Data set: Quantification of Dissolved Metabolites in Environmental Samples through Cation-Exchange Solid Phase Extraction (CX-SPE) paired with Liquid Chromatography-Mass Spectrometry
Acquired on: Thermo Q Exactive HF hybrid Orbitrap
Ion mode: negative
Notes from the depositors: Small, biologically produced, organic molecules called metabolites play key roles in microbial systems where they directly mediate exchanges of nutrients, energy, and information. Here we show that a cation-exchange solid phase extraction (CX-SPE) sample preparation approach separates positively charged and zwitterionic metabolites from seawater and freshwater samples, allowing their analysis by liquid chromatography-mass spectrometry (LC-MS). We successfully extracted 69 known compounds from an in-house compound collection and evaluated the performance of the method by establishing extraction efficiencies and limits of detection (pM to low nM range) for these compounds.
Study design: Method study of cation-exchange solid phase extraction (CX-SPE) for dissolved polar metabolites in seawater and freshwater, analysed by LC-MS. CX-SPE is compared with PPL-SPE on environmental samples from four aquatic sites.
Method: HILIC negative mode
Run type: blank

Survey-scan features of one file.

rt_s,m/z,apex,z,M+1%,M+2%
1169,90.009,4.3e5,-,-,-
1172,122.035,7.0e5,-,-,-
1172,134.035,6.3e5,-,-,-
1172,107.024,4.2e5,1,8,-
1189,61.987,1.3e6,-,-,-
1189,80.964,6.5e5,-,-,-
1189,61.001,3.4e5,-,-,-
1194,122.035,8.4e5,-,-,-
1201,107.035,3.1e6,-,-,-
1201,145.051,1.3e6,1,9,5
1201,92.024,8.8e5,-,-,-
1201,131.035,8.2e5,-,-,-
1201,120.056,8.2e5,-,-,-
1201,105.045,7.4e5,-,-,-
1201,118.040,6.1e5,-,-,-
1201,157.051,5.4e5,-,-,-
1201,159.067,5.3e5,1,15,-
1201,147.067,3.6e5,-,-,-
1214,122.967,3.6e5,-,-,-
1216,61.987,1.1e6,-,-,-
1221,122.035,7.0e5,-,-,-
1221,105.045,5.1e5,-,-,-
1228,61.987,1.0e6,-,-,-
1237,228.932,6.2e5,-,-,-
1237,130.040,5.5e5,-,-,-
1237,95.979,5.1e5,-,-,-
1241,162.959,6.4e5,-,-,-
1242,100.985,7.0e5,-,-,-
1243,61.001,4.4e5,-,-,-
1252,133.051,4.6e5,-,-,-
1252,186.078,3.5e5,1,9,10
1253,106.040,7.8e6,-,-,-
1253,175.062,4.2e5,-,-,-
1253,108.019,3.8e5,-,-,-
1265,135.944,4.4e5,-,-,-
1268,61.987,1.0e6,-,-,-
1277,83.024,2.8e6,-,-,-
1277,68.013,1.1e6,1,3,-
1277,136.051,9.2e5,1,7,-
1277,92.024,8.4e5,-,-,-
1277,82.029,7.3e5,-,-,-
1277,86.024,5.4e5,-,-,-
1277,124.051,4.8e5,-,-,-
1277,98.024,4.7e5,-,-,-
1277,108.019,4.6e5,-,-,-
1277,107.043,4.3e5,-,-,-
1277,97.040,3.7e5,-,-,-
1278,80.964,6.0e5,-,-,-
1278,150.067,5.3e5,-,-,-
1279,61.987,1.0e6,-,-,-
1283,61.987,1.1e6,-,-,-
1283,148.051,9.0e5,-,-,-
1283,121.051,7.4e5,-,-,-
1283,105.045,6.4e5,-,-,-
1283,107.024,5.5e5,-,-,-
1283,130.040,5.4e5,-,-,-
1284,123.055,4.2e5,-,-,-
1285,95.024,5.3e5,1,6,-
1287,120.056,6.9e5,-,-,-
1287,171.067,4.9e5,-,-,-
1288,109.040,2.7e6,-,-,-
1288,132.056,1.6e6,-,-,-
1288,91.029,1.5e6,-,-,-
1288,122.035,8.7e5,-,-,-
1288,163.062,7.4e5,-,-,-
1288,134.035,7.2e5,1,8,-
1288,81.045,5.8e5,-,-,-
1288,118.040,4.9e5,-,-,-
1288,110.035,4.9e5,-,-,-
1288,123.055,4.1e5,-,-,-
1288,125.035,3.7e5,-,-,-
1288,121.040,3.7e5,-,-,-
1288,162.067,3.7e5,-,-,-
1290,61.987,1.1e6,-,-,-
